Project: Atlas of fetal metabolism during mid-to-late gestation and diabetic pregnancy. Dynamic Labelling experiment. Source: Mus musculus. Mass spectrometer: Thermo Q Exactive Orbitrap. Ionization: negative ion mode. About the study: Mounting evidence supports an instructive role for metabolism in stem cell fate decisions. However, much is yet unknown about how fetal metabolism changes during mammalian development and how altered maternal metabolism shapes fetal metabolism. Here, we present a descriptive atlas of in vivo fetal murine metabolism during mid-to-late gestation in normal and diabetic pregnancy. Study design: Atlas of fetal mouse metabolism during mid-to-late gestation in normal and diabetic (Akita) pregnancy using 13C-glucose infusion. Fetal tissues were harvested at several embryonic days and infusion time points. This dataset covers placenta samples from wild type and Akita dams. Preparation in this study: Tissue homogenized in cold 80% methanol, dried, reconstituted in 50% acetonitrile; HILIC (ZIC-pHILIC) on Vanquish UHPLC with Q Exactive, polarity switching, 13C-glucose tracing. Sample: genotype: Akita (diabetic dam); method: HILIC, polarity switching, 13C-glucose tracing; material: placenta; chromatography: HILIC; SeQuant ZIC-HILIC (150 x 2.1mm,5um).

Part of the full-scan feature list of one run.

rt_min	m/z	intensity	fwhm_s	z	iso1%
26.72	118.9502	1.0e4	67	-	-
26.72	111.0073	8.3e3	78	-	-
26.84	145.0856	1.0e4	82	-	-
26.84	124.0390	1.0e4	24	-	-
26.84	694.7567	8.2e3	34	-	-
26.95	257.2383	1.1e4	47	-	-
26.95	142.9225	9.1e3	57	-	-
27.01	182.9219	1.3e4	71	-	-
27.01	932.6900	1.0e4	13	-	-
27.06	180.9248	3.3e4	101	-	-
27.06	392.8533	2.6e4	105	-	-
27.06	564.7884	1.0e4	33	-	-
27.06	587.7955	9.0e3	51	-	-
27.06	135.0549	8.3e3	27	-	-
27.06	341.1780	7.9e3	30	-	-
27.12	288.8867	1.5e4	112	-	-
27.12	160.0502	8.7e3	40	-	-
27.18	286.8895	4.4e4	108	-	-
27.18	458.8247	2.3e4	111	-	-
27.18	166.0603	1.9e4	43	-	-
27.18	354.8578	1.4e4	98	-	-
27.18	189.9252	1.4e4	101	-	-
27.23	352.8607	3.8e4	105	-	-
27.23	83.9608	1.3e4	115	-	-
27.23	580.3099	1.0e4	20	-	-
27.23	394.8500	9.4e3	50	-	-
27.23	74.9605	9.3e3	40	-	-
27.23	139.0499	9.3e3	20	-	-
27.23	120.9950	8.6e3	30	-	-
27.28	498.8169	1.2e4	98	-	-
27.28	335.8824	9.1e3	60	-	-
27.28	641.7747	8.6e3	64	-	-
27.28	714.7508	8.6e3	44	-	-
27.34	220.9175	8.7e3	71	-	-
27.34	115.0499	8.2e3	24	-	-
27.34	197.1534	7.2e3	37	-	-
27.40	108.0440	9.1e3	13	-	-
27.45	108.0202	1.2e4	20	-	-
27.45	125.8988	9.2e3	60	-	-
27.45	197.0808	8.4e3	24	-	-
27.51	401.8539	1.1e4	74	-	-
27.56	121.0645	8.1e3	50	-	-
27.62	201.1120	8.0e3	27	-	-
27.62	226.1801	6.7e3	17	-	-
